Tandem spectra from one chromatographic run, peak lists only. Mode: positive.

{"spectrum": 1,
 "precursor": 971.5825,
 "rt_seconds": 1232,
 "mz": [467.203, 468.204, 819.505, 858.442, 859.456, 896.504, 897.509, 898.511, 915.521, 916.529, 938.582, 939.591, 969.565, 971.579],
 "intensity": [642, 127, 86, 103, 135, 85, 445, 298, 190, 126, 235, 143, 94, 999]}

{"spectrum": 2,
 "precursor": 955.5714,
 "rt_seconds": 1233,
 "mz": [198.974, 226.950, 467.203, 468.205, 469.208, 819.513, 820.517, 897.510, 898.514, 899.523, 900.527, 901.535, 953.557, 955.578],
 "intensity": [31, 13, 208, 59, 13, 41, 15, 28, 30, 326, 202, 15, 112, 999]}

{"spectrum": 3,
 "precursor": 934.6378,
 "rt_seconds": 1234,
 "mz": [259.168, 260.171, 415.173, 416.177, 471.235, 472.238, 527.298, 528.302, 563.224, 581.235, 619.287, 639.422, 675.350, 731.412],
 "intensity": [729, 225, 999, 203, 774, 193, 759, 233, 348, 293, 240, 114, 215, 197]}

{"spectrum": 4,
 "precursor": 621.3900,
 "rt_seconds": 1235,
 "mz": [71.087, 73.030, 85.102, 89.061, 133.086, 311.087, 355.078, 467.203, 468.206, 469.204, 545.250, 605.274, 619.437, 621.388],
 "intensity": [53, 324, 55, 90, 81, 116, 158, 999, 318, 107, 57, 60, 94, 522]}

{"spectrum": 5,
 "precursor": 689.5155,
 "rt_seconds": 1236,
 "mz": [107.967, 195.002, 355.078, 467.203, 468.206, 469.203, 687.514, 689.515],
 "intensity": [17, 21, 40, 634, 190, 73, 31, 999]}

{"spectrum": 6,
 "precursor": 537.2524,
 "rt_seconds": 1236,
 "mz": [89.060, 107.967, 198.964, 226.950, 299.060, 311.088, 355.078, 356.081, 457.348, 458.350, 467.203, 468.206, 469.204, 537.250],
 "intensity": [35, 22, 23, 25, 43, 35, 105, 29, 70, 22, 616, 324, 123, 999]}

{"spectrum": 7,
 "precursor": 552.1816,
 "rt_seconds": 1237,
 "mz": [107.967, 198.963, 311.088, 355.078, 356.083, 467.203, 468.206, 469.202, 483.179, 550.626],
 "intensity": [26, 21, 22, 129, 25, 999, 278, 63, 21, 221]}

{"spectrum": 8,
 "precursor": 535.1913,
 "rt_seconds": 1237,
 "mz": [73.029, 89.060, 158.963, 226.950, 299.060, 311.089, 355.078, 467.203, 468.206, 469.203],
 "intensity": [27, 24, 21, 24, 31, 34, 135, 999, 247, 36]}

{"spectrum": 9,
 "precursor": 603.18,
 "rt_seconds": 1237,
 "mz": [226.951, 243.941, 266.172, 311.087, 355.078, 407.842, 467.203, 468.206, 469.204, 601.459],
 "intensity": [21, 22, 21, 29, 129, 20, 999, 235, 26, 24]}

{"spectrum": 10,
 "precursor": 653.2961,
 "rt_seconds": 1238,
 "mz": [158.963, 226.951, 243.941, 327.195, 397.273, 535.268, 579.258, 580.261, 593.274, 594.281, 595.282, 621.268, 651.501, 653.293],
 "intensity": [158, 702, 299, 433, 364, 370, 999, 428, 200, 528, 190, 319, 190, 834]}

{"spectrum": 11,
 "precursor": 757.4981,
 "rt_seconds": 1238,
 "mz": [71.086, 85.101, 89.060, 133.085, 176.992, 195.002, 196.005, 467.203, 468.207, 469.204, 563.501, 564.504, 585.485, 755.599],
 "intensity": [29, 29, 35, 26, 23, 999, 28, 296, 77, 34, 102, 47, 33, 35]}

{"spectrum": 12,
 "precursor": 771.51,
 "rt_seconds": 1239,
 "mz": [158.963, 176.991, 195.002, 196.006, 226.951, 243.941, 362.926, 467.203, 468.204, 483.178, 577.515, 578.519, 599.496],
 "intensity": [26, 33, 999, 29, 195, 25, 31, 419, 32, 21, 83, 38, 31]}

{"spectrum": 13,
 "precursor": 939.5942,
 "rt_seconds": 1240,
 "mz": [226.951, 243.941, 467.202, 468.208, 661.404, 937.573, 939.591],
 "intensity": [14, 13, 75, 16, 8, 113, 999]}

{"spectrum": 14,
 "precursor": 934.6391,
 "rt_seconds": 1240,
 "mz": [259.168, 415.173, 467.203, 471.236, 472.239, 527.298, 528.302, 563.225, 581.236, 619.287, 655.327, 656.333, 675.349, 681.342],
 "intensity": [558, 999, 270, 739, 211, 744, 215, 354, 294, 297, 513, 240, 211, 196]}

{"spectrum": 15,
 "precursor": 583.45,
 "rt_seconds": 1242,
 "mz": [90.977, 107.967, 109.101, 125.096, 158.963, 175.954, 226.951, 227.953, 242.924, 243.941, 315.195, 327.195, 581.277, 583.453],
 "intensity": [140, 158, 221, 44, 291, 60, 999, 50, 52, 479, 46, 87, 253, 957]}

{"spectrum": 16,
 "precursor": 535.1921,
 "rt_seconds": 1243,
 "mz": [73.029, 107.967, 158.963, 198.964, 226.951, 299.060, 311.089, 355.078, 467.203, 468.206, 469.203],
 "intensity": [27, 23, 24, 22, 25, 28, 34, 130, 999, 251, 31]}

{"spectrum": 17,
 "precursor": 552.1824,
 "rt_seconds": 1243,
 "mz": [107.967, 243.941, 311.089, 355.078, 356.081, 467.203, 468.206, 469.204, 483.177, 550.626],
 "intensity": [39, 21, 26, 146, 26, 999, 307, 58, 34, 285]}

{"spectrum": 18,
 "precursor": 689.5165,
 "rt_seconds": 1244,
 "mz": [195.003, 217.104, 226.951, 355.079, 467.203, 468.206, 469.202, 517.382, 549.485, 687.463, 689.515],
 "intensity": [27, 30, 32, 46, 761, 250, 95, 26, 29, 32, 999]}

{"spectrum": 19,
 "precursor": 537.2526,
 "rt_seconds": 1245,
 "mz": [89.060, 226.950, 267.267, 299.060, 311.088, 341.303, 355.078, 356.081, 457.348, 467.203, 468.206, 469.204, 495.287, 537.250],
 "intensity": [31, 34, 23, 55, 26, 78, 95, 27, 46, 564, 347, 126, 32, 999]}

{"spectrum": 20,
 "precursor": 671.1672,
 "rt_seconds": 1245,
 "mz": [89.060, 107.967, 133.085, 226.950, 243.941, 355.077, 467.203, 468.206, 469.201, 669.324, 669.429],
 "intensity": [39, 26, 26, 72, 42, 33, 999, 243, 36, 159, 28]}

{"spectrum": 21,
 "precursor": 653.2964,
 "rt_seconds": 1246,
 "mz": [158.963, 226.950, 243.941, 327.195, 397.273, 535.268, 579.258, 580.261, 593.273, 594.280, 595.284, 621.268, 622.271, 653.293],
 "intensity": [132, 599, 228, 264, 180, 370, 999, 397, 226, 490, 192, 345, 137, 846]}

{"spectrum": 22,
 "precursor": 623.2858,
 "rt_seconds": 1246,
 "mz": [71.086, 73.029, 85.101, 89.060, 226.951, 468.206, 469.203, 545.253, 546.256, 573.246, 574.251, 605.273, 606.276, 623.284],
 "intensity": [54, 71, 62, 72, 77, 87, 79, 999, 436, 205, 107, 846, 398, 561]}

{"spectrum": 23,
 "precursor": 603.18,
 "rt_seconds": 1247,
 "mz": [158.963, 198.964, 226.950, 243.941, 311.088, 355.078, 467.203, 468.206, 469.204, 601.458],
 "intensity": [25, 21, 44, 30, 30, 115, 999, 224, 26, 28]}

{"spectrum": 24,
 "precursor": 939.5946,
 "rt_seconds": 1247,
 "mz": [90.977, 107.967, 158.963, 226.950, 243.939, 260.109, 362.927, 379.915, 464.893, 467.203, 468.206, 805.494, 937.560, 939.591],
 "intensity": [10, 14, 10, 88, 57, 10, 10, 28, 8, 165, 30, 10, 79, 999]}

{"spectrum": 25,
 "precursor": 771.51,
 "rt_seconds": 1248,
 "mz": [158.963, 176.992, 195.002, 196.006, 226.951, 243.941, 362.924, 467.203, 468.206, 577.516, 578.519, 599.498],
 "intensity": [22, 22, 999, 24, 358, 37, 59, 301, 25, 98, 43, 25]}

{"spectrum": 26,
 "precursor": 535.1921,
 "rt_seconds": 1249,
 "mz": [73.029, 107.967, 158.963, 226.950, 243.940, 256.078, 299.060, 311.089, 355.078, 467.203, 468.206, 469.204, 495.295],
 "intensity": [29, 29, 30, 36, 22, 34, 28, 29, 139, 999, 258, 28, 33]}

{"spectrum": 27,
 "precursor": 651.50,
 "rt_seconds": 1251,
 "mz": [90.977, 107.967, 158.963, 226.951, 243.940, 327.195, 397.273, 398.276, 535.267, 579.258, 593.272, 594.279, 621.267, 651.501],
 "intensity": [92, 101, 197, 999, 386, 329, 293, 65, 101, 283, 63, 130, 115, 168]}

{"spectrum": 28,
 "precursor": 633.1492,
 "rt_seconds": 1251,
 "mz": [90.977, 107.967, 119.086, 133.101, 145.100, 157.101, 158.964, 159.117, 226.951, 243.940, 294.937, 362.925, 467.205, 633.148],
 "intensity": [82, 45, 35, 34, 40, 35, 158, 28, 999, 76, 28, 43, 48, 454]}

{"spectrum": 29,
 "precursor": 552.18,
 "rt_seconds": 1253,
 "mz": [89.060, 90.977, 107.967, 158.963, 198.964, 226.951, 243.940, 311.089, 355.078, 467.203, 468.206, 469.203, 483.180, 550.626],
 "intensity": [25, 31, 55, 34, 31, 51, 49, 28, 140, 999, 332, 68, 42, 335]}

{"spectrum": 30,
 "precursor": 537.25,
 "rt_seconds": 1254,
 "mz": [158.964, 226.951, 299.061, 311.089, 355.078, 356.082, 455.254, 457.348, 467.203, 468.206, 469.204, 470.204, 495.296, 537.250],
 "intensity": [27, 42, 54, 23, 98, 26, 22, 36, 562, 283, 113, 25, 45, 999]}

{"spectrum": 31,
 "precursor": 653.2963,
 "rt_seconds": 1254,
 "mz": [90.977, 107.967, 158.963, 226.951, 243.941, 327.195, 397.273, 398.276, 535.270, 579.258, 580.261, 594.278, 651.500, 653.289],
 "intensity": [108, 82, 194, 999, 343, 218, 165, 58, 75, 157, 86, 84, 92, 135]}

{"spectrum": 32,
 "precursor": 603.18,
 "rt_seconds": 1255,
 "mz": [107.967, 158.964, 226.950, 243.941, 266.172, 311.088, 355.078, 407.843, 467.203, 468.206, 469.204, 601.467],
 "intensity": [33, 29, 70, 52, 20, 29, 122, 24, 999, 226, 30, 31]}

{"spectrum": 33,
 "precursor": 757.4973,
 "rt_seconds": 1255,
 "mz": [85.101, 89.060, 133.086, 195.002, 196.006, 226.951, 467.203, 468.206, 469.205, 563.502, 564.505, 585.481, 755.600],
 "intensity": [23, 40, 25, 999, 30, 26, 221, 61, 22, 107, 49, 33, 39]}

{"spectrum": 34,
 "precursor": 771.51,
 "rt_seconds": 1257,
 "mz": [90.977, 158.963, 176.992, 195.002, 196.005, 226.950, 243.941, 294.938, 362.925, 467.203, 577.515, 578.522, 599.501],
 "intensity": [35, 56, 24, 999, 34, 586, 51, 24, 95, 237, 92, 51, 27]}

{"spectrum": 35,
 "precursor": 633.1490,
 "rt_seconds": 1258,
 "mz": [90.977, 107.967, 158.963, 226.950, 243.941, 294.937, 362.925, 633.147],
 "intensity": [74, 25, 160, 999, 45, 21, 50, 537]}

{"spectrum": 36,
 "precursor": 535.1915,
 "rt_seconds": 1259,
 "mz": [73.029, 90.977, 107.967, 158.964, 226.950, 243.940, 256.078, 299.060, 311.088, 355.078, 467.203, 468.206, 469.202, 495.300],
 "intensity": [26, 29, 47, 42, 66, 41, 47, 37, 33, 128, 999, 239, 36, 32]}

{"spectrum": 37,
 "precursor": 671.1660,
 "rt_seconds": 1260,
 "mz": [89.060, 90.977, 107.967, 158.964, 226.951, 227.955, 243.941, 355.078, 467.203, 468.206, 469.202, 669.324],
 "intensity": [24, 24, 36, 44, 155, 21, 80, 33, 999, 259, 31, 163]}

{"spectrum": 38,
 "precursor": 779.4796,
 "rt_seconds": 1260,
 "mz": [198.973, 199.976, 206.017, 216.984, 226.950, 243.939, 467.203, 501.255, 523.237, 589.515, 590.522, 591.533, 777.569, 779.473],
 "intensity": [999, 40, 36, 69, 135, 45, 100, 41, 46, 98, 62, 244, 56, 607]}

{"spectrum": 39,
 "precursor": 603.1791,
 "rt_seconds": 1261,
 "mz": [90.977, 107.967, 158.964, 198.964, 226.950, 243.940, 311.088, 355.078, 407.842, 467.203, 468.206, 469.201, 601.466],
 "intensity": [25, 40, 49, 21, 105, 79, 31, 128, 21, 999, 245, 33, 40]}

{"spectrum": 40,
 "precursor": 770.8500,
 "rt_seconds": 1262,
 "mz": [90.977, 158.963, 195.002, 196.006, 226.951, 227.954, 243.940, 294.938, 362.924, 430.914, 467.203, 577.517, 578.519, 599.500],
 "intensity": [45, 75, 999, 22, 952, 33, 59, 58, 172, 25, 40, 82, 38, 40]}

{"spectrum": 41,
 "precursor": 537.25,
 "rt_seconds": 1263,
 "mz": [158.964, 226.951, 299.060, 311.088, 355.078, 403.242, 455.256, 457.346, 467.203, 468.206, 469.204, 470.204, 495.305, 537.250],
 "intensity": [37, 58, 54, 30, 103, 55, 24, 32, 575, 302, 120, 27, 32, 999]}

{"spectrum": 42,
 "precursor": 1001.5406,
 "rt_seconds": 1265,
 "mz": [198.973, 226.951, 467.202, 655.328, 656.332, 681.343, 779.475, 780.480, 933.550, 934.553, 935.555],
 "intensity": [24, 45, 50, 104, 26, 47, 66, 39, 999, 606, 55]}

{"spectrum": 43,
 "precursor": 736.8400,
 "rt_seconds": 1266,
 "mz": [90.977, 107.967, 158.963, 226.951, 227.953, 242.924, 243.941, 311.928, 328.918, 362.924, 379.915, 467.202, 563.502, 564.506],
 "intensity": [86, 104, 151, 999, 39, 42, 751, 67, 45, 39, 55, 37, 86, 41]}

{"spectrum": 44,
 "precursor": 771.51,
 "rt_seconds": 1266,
 "mz": [90.976, 158.963, 195.002, 196.006, 226.951, 227.954, 243.940, 294.938, 362.925, 430.911, 467.203, 577.516, 578.520, 599.503],
 "intensity": [49, 86, 662, 21, 999, 42, 41, 51, 168, 22, 83, 62, 25, 27]}

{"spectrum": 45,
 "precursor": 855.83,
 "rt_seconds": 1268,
 "mz": [90.977, 158.963, 226.951, 227.954, 242.924, 243.941, 294.937, 311.928, 362.925, 379.915, 430.912, 447.902, 467.201, 789.512],
 "intensity": [58, 66, 999, 33, 40, 339, 63, 124, 224, 170, 57, 105, 28, 37]}

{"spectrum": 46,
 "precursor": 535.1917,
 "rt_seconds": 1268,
 "mz": [73.029, 90.977, 107.967, 158.963, 175.953, 226.950, 243.940, 299.061, 311.088, 355.078, 467.203, 468.206, 469.203],
 "intensity": [24, 37, 76, 83, 22, 101, 63, 40, 33, 125, 999, 253, 33]}

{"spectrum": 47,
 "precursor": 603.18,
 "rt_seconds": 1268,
 "mz": [90.977, 107.967, 158.964, 175.954, 226.951, 243.941, 311.089, 355.078, 356.082, 407.843, 467.203, 468.206, 469.205, 601.461],
 "intensity": [40, 54, 81, 26, 166, 116, 27, 117, 22, 25, 999, 248, 31, 38]}

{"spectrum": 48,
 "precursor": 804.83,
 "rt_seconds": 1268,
 "mz": [90.977, 107.967, 158.963, 198.974, 226.951, 242.924, 243.941, 259.914, 311.927, 328.916, 362.925, 379.915, 396.905, 447.903],
 "intensity": [92, 64, 114, 249, 999, 53, 718, 46, 95, 53, 93, 97, 38, 42]}

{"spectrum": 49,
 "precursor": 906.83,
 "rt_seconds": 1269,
 "mz": [90.977, 158.963, 226.951, 227.954, 243.941, 294.938, 362.925, 363.928, 430.912, 467.203],
 "intensity": [51, 57, 999, 29, 43, 108, 460, 28, 190, 28]}

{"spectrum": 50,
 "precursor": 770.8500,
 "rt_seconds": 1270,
 "mz": [90.977, 158.963, 195.002, 226.950, 227.954, 294.938, 362.924, 430.913, 577.516],
 "intensity": [40, 65, 255, 999, 32, 60, 194, 30, 25]}

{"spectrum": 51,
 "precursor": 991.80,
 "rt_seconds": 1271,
 "mz": [90.977, 158.963, 226.951, 242.924, 243.941, 294.937, 311.927, 362.925, 378.901, 379.915, 430.912, 447.902, 467.204, 698.742],
 "intensity": [81, 93, 999, 83, 266, 82, 145, 492, 52, 304, 218, 348, 46, 43]}

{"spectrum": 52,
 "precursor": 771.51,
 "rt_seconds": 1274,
 "mz": [90.977, 158.963, 195.002, 226.951, 227.954, 294.938, 362.924, 430.912, 577.515],
 "intensity": [44, 74, 371, 999, 47, 52, 172, 25, 35]}

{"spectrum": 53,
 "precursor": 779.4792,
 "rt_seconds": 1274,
 "mz": [83.086, 95.086, 158.964, 198.974, 206.019, 216.984, 226.951, 243.941, 501.257, 523.239, 589.518, 590.520, 591.532, 779.477],
 "intensity": [28, 34, 65, 999, 43, 79, 154, 32, 47, 46, 119, 59, 261, 589]}

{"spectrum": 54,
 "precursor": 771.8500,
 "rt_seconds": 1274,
 "mz": [90.977, 158.963, 195.002, 226.951, 227.954, 294.938, 362.925, 430.914, 577.516],
 "intensity": [40, 81, 520, 999, 41, 50, 174, 26, 38]}

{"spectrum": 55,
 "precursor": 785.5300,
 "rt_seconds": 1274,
 "mz": [176.992, 195.002, 196.006, 226.951, 242.924, 362.924, 378.898, 490.812, 540.789, 558.799, 580.782, 591.531, 592.533, 613.517],
 "intensity": [24, 999, 32, 138, 246, 25, 34, 27, 50, 44, 27, 68, 27, 24]}

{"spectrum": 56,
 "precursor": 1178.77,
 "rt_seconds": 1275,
 "mz": [158.964, 226.951, 243.941, 294.940, 362.924, 430.912, 467.205, 498.902, 566.884, 819.504, 1041.197, 1109.616, 1110.626, 1111.611],
 "intensity": [37, 577, 35, 50, 688, 999, 247, 209, 52, 49, 39, 273, 193, 64]}

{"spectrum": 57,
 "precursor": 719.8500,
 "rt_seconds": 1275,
 "mz": [90.977, 158.963, 174.937, 226.951, 227.954, 242.924, 243.941, 311.927, 362.924, 397.273, 490.812, 540.788, 558.797, 577.516],
 "intensity": [59, 109, 45, 999, 49, 361, 300, 43, 68, 51, 94, 71, 67, 43]}

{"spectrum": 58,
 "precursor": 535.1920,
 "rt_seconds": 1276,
 "mz": [73.029, 89.060, 107.967, 133.086, 158.964, 167.055, 195.003, 226.951, 299.060, 311.089, 355.078, 467.203, 468.206, 469.203],
 "intensity": [44, 32, 23, 26, 28, 27, 26, 46, 82, 34, 127, 999, 237, 33]}

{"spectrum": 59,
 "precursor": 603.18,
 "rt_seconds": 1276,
 "mz": [69.070, 81.070, 83.086, 95.086, 97.101, 109.101, 226.951, 243.940, 311.089, 355.079, 467.203, 468.206, 601.260, 601.461],
 "intensity": [27, 31, 32, 50, 26, 34, 72, 28, 32, 133, 999, 249, 71, 63]}

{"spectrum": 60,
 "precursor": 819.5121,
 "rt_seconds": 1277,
 "mz": [198.974, 199.977, 216.984, 226.950, 327.226, 463.217, 467.202, 515.273, 537.255, 819.507],
 "intensity": [999, 35, 57, 39, 34, 38, 95, 33, 64, 565]}

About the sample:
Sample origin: Nostoc punctiforme
Instrument: Q Exactive
Preparation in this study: Colonies and surrounding agar extracted; analysed by UPLC-MS on a Q Exactive.
Study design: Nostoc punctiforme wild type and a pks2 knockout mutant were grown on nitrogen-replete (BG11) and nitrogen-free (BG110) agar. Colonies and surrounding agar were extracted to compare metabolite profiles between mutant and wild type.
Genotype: wild type
Strain: ATCC 29133 (PCC 73102)
Extract: colony and surrounding agar
Title: Nostoc punctiforme ATCC 29133
